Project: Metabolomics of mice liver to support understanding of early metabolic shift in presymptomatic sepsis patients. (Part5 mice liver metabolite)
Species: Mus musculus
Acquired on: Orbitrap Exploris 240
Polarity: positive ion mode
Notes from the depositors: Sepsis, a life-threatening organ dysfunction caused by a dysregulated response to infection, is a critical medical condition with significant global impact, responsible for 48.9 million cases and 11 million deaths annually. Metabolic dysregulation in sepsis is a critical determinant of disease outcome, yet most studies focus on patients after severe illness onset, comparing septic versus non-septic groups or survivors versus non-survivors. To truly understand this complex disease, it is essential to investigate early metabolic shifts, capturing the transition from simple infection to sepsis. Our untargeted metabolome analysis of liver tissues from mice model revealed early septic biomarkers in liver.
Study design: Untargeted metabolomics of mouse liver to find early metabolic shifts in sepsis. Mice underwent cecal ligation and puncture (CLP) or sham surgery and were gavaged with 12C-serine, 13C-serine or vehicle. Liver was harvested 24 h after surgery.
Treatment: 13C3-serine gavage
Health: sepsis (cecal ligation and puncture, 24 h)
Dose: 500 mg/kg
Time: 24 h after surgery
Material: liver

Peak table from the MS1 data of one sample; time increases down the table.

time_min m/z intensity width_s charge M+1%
6.24 415.261 4.9e5 3 2 45
6.24 647.397 4.0e5 3 3 94
6.24 491.250 3.0e5 3 - -
6.24 390.735 2.4e5 3 2 43
6.24 360.202 1.8e5 3 - -
6.24 312.153 1.7e5 4 - -
6.24 406.582 9.9e4 3 - -
6.25 548.481 1.1e6 3 3 66
6.25 548.648 1.0e6 3 - -
6.25 263.142 9.0e5 3 1 10
6.25 658.577 8.6e5 3 - -
6.25 529.651 8.2e5 3 3 79
6.25 821.967 7.6e5 3 1 58
6.25 523.822 7.4e5 3 2 53
6.25 548.315 5.2e5 3 - -
6.25 668.959 3.4e5 3 - -
6.25 548.982 3.1e5 3 - -
6.25 662.573 3.1e5 3 - -
6.25 668.759 3.1e5 3 - -
6.25 662.373 2.9e5 3 - -
6.25 668.558 2.7e5 3 - -
6.25 442.790 2.4e5 3 - -
6.25 669.160 2.3e5 3 - -
6.25 324.155 2.1e5 3 - -
6.25 314.207 2.0e5 3 - -
6.25 662.773 1.7e5 3 - -
6.25 662.171 1.7e5 3 - -
6.25 343.198 1.6e5 3 - -
6.25 557.468 1.6e5 3 3 64
6.25 793.972 1.5e5 3 2 74
6.25 777.396 1.3e5 3 - -
6.25 332.182 1.3e5 5 - -
6.26 261.127 8.4e5 3 - -
6.26 295.129 7.5e5 3 - -
6.26 277.118 7.3e5 3 - -
6.26 332.218 4.0e5 3 - -
6.26 708.406 3.7e5 3 - -
6.26 551.282 3.5e5 3 1 35
6.26 296.158 2.8e5 3 - -
6.26 354.200 2.6e5 3 - -
6.26 530.293 2.4e5 3 - -
6.26 355.160 1.1e5 3 - -
6.26 551.326 1.0e5 5 - -
6.26 170.117 1.0e5 3 - -
6.28 354.706 1.1e6 3 2 40
6.28 516.727 8.6e5 3 2 53
6.28 508.272 6.7e5 3 3 76
6.28 761.906 2.0e5 3 2 86
6.28 419.244 2.0e5 3 - -
6.28 485.640 1.6e5 3 - -
6.28 435.272 1.0e5 4 - -
6.28 69.070 8.2e4 6 - -
6.29 281.113 6.6e5 3 - -
6.29 689.025 3.6e5 3 3 107
6.29 209.138 3.3e5 3 - -
6.29 147.076 2.8e5 5 - -
6.29 749.050 2.4e5 3 3 71
6.29 320.128 2.2e5 3 - -
6.29 605.039 1.5e5 3 - -
6.29 553.613 1.4e5 3 - -
6.30 701.573 1.1e6 3 1 8
6.30 326.169 1.0e6 3 - -
6.30 694.985 9.6e5 3 - -
6.30 695.386 9.2e5 3 - -
6.30 701.773 8.9e5 3 - -
6.30 694.784 6.7e5 3 - -
6.30 625.003 5.9e5 3 3 76
6.30 329.218 5.4e5 3 - -
6.30 584.645 5.1e5 3 3 75
6.30 701.974 4.9e5 3 - -
6.30 705.567 4.8e5 2 - -
6.30 215.139 4.0e5 3 - -
6.30 579.322 3.5e5 3 3 65
6.30 275.160 3.3e5 3 - -
6.30 348.138 3.1e5 3 - -
6.30 500.585 2.4e5 3 3 99
6.30 699.382 2.4e5 3 - -
6.30 868.228 2.3e5 3 - -
6.30 708.050 2.0e5 2 - -
6.30 493.566 1.8e5 3 - -
6.30 187.144 1.5e5 5 - -
6.30 698.380 1.4e5 4 - -
6.30 581.988 1.2e5 3 3 100
6.31 695.186 1.1e6 3 - -
6.31 701.171 9.6e5 3 1 20
6.31 430.266 7.6e5 3 2 40
6.31 606.323 6.4e5 3 2 56
6.31 358.207 6.1e5 3 - -
6.31 705.768 5.1e5 3 - -
6.31 876.463 4.9e5 3 - -
6.31 695.586 4.5e5 3 - -
6.31 868.730 4.3e5 3 - -
6.31 648.682 4.1e5 3 3 117
6.31 584.478 3.8e5 3 3 137
6.31 868.479 3.6e5 3 2 77
6.31 876.213 3.6e5 3 2 119
6.31 486.309 3.3e5 3 3 113
6.31 371.193 3.2e5 4 - -
6.31 520.964 3.2e5 3 3 73
6.31 493.709 3.1e5 3 - -
